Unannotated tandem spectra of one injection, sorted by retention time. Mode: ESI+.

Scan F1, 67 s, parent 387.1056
[98.9885,10%]; [149.0429,8%]; [158.0512,14%]; [167.0537,13%]; [176.0617,7%]; [188.0707,11%]; [203.0439,17%]; [204.0587,15%]; [205.0476,100%]; [206.0526,12%]

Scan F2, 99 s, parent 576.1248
[174.0222,36%]; [192.0332,41%]; [210.0434,33%]; [218.0119,90%]; [236.0219,100%]; [254.0326,86%]; [327.1002,40%]; [397.0676,98%]; [398.0714,21%]; [415.0785,91%]

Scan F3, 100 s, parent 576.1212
[174.0213,37%]; [192.0321,44%]; [210.0427,35%]; [218.0108,81%]; [236.0207,100%]; [254.0313,92%]; [327.0982,41%]; [397.0659,97%]; [398.0678,21%]; [415.0765,83%]

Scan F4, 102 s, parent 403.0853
[105.0340,22%]; [106.0367,2%]; [134.0587,2%]; [198.0520,3%]; [224.0284,100%]; [225.0321,10%]; [295.1003,12%]; [300.0818,3%]; [339.0917,5%]; [383.0791,4%]

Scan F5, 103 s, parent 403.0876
[105.0341,30%]; [106.0382,3%]; [147.0430,3%]; [224.0293,100%]; [225.0327,11%]; [282.0683,4%]; [295.1033,12%]; [300.0839,4%]; [339.0929,4%]; [383.0806,3%]

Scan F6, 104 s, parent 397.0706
[144.0809,100%]; [145.0858,14%]; [174.0236,64%]; [192.0339,78%]; [210.0440,63%]; [217.0971,28%]; [218.0135,27%]; [228.0540,21%]; [236.0233,26%]; [254.0345,27%]

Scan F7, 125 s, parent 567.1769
[256.1165,10%]; [259.0772,100%]; [260.0785,17%]; [277.0863,86%]; [278.0891,8%]; [287.1004,8%]; [337.1050,20%]; [344.1301,22%]; [479.1981,11%]; [567.1749,13%]

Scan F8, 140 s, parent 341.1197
[121.0653,11%]; [141.0199,4%]; [145.0632,4%]; [147.0463,10%]; [149.0602,12%]; [163.0789,4%]; [209.0720,3%]; [239.0902,7%]; [301.1270,4%]; [341.1194,100%]

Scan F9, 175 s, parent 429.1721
[220.1322,17%]; [225.1109,29%]; [251.1641,24%]; [427.2097,7%]; [429.1707,100%]

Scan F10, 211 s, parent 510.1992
[105.0348,27%]; [255.0886,33%]; [270.1003,100%]; [271.1063,26%]; [307.0826,27%]; [389.1474,33%]; [405.1640,70%]; [406.1692,18%]; [492.1852,12%]; [510.1986,60%]

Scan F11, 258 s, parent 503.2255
[140.0700,3%]; [141.0193,4%]; [199.0229,17%]; [217.0334,4%]; [227.0751,5%]; [327.1935,100%]; [328.1970,23%]; [331.2303,3%]; [345.2023,9%]; [503.2228,72%]

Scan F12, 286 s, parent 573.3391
[141.0184,18%]; [147.1186,9%]; [151.1125,11%]; [159.0294,10%]; [257.2275,100%]; [258.2324,8%]; [283.2438,65%]; [284.2477,22%]; [301.2531,37%]; [302.2567,22%]

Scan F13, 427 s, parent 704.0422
[644.0104,100%]; [645.0162,20%]; [646.0141,5%]; [701.4589,15%]; [701.9555,20%]; [702.4803,6%]

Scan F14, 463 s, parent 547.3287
[263.0452,6%]; [319.1109,31%]; [375.1729,100%]; [376.1760,20%]; [431.2346,31%]; [432.2393,9%]; [487.2977,11%]; [488.3000,5%]; [509.2814,20%]; [510.2835,5%]

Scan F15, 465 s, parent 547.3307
[263.0505,6%]; [319.1107,27%]; [320.1145,4%]; [375.1732,100%]; [376.1767,22%]; [431.2361,29%]; [432.2398,9%]; [487.2971,10%]; [509.2793,14%]; [510.2806,5%]

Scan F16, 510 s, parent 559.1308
[559.0517,2%]; [559.1313,100%]; [559.4159,2%]

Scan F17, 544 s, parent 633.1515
[632.9962,1%]; [633.1494,100%]; [633.4479,1%]

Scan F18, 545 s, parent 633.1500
[355.0675,1%]; [357.0658,1%]; [359.0642,1%]; [633.1491,100%]

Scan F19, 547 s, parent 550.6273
[184.8920,3%]; [298.3454,5%]; [550.6300,100%]

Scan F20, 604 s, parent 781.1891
[223.0660,3%]; [299.0670,3%]; [301.0610,2%]; [355.0712,7%]; [356.0734,4%]; [357.0707,7%]; [359.0243,3%]; [361.0284,3%]; [373.0954,2%]; [781.1884,100%]

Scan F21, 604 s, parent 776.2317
[223.0636,38%]; [281.0526,25%]; [285.0095,18%]; [299.0641,38%]; [341.0165,20%]; [355.0701,100%]; [356.0711,43%]; [359.0322,29%]; [371.1004,33%]; [429.0912,27%]

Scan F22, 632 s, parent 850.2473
[223.0653,22%]; [281.0520,13%]; [285.0128,13%]; [299.0642,24%]; [355.0707,100%]; [356.0717,34%]; [357.0684,19%]; [359.0309,29%]; [371.1027,40%]; [429.0894,23%]

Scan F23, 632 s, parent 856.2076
[299.0610,19%]; [355.0708,42%]; [356.0721,34%]; [357.0695,70%]; [358.0688,31%]; [359.0317,19%]; [361.0300,17%]; [372.1066,19%]; [373.1024,23%]; [856.2087,100%]

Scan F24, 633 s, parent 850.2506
[223.0650,27%]; [281.0515,20%]; [285.0078,18%]; [299.0657,27%]; [355.0716,100%]; [356.0719,36%]; [357.0703,17%]; [359.0304,24%]; [371.1008,30%]; [429.0913,27%]

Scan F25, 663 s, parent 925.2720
[223.0669,20%]; [281.0529,15%]; [299.0648,31%]; [341.0179,17%]; [355.0722,100%]; [356.0731,41%]; [357.0663,20%]; [359.0303,26%]; [371.1016,52%]; [429.0909,44%]

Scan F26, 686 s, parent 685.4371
[685.4351,100%]

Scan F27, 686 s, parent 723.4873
[495.2684,13%]; [551.3312,14%]; [552.3320,7%]; [607.3895,11%]; [608.3964,5%]; [663.4556,12%]; [664.4548,4%]; [685.4369,100%]; [686.4393,35%]; [687.4460,5%]

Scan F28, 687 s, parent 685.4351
[685.2400,1%]; [685.2886,1%]; [685.4355,100%]

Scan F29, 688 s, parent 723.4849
[495.2667,10%]; [496.2710,6%]; [551.3282,13%]; [552.3320,4%]; [607.3890,13%]; [663.4532,8%]; [664.4572,5%]; [685.4363,100%]; [686.4395,30%]; [687.4410,5%]

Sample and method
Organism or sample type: Homo sapiens
Acquired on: maXis
Sample: clinical group: pregnant; method: C18 RP-UHPLC, positive, Bruker maXis Impact; material: urine; treatment: after probiotic supplement
Study: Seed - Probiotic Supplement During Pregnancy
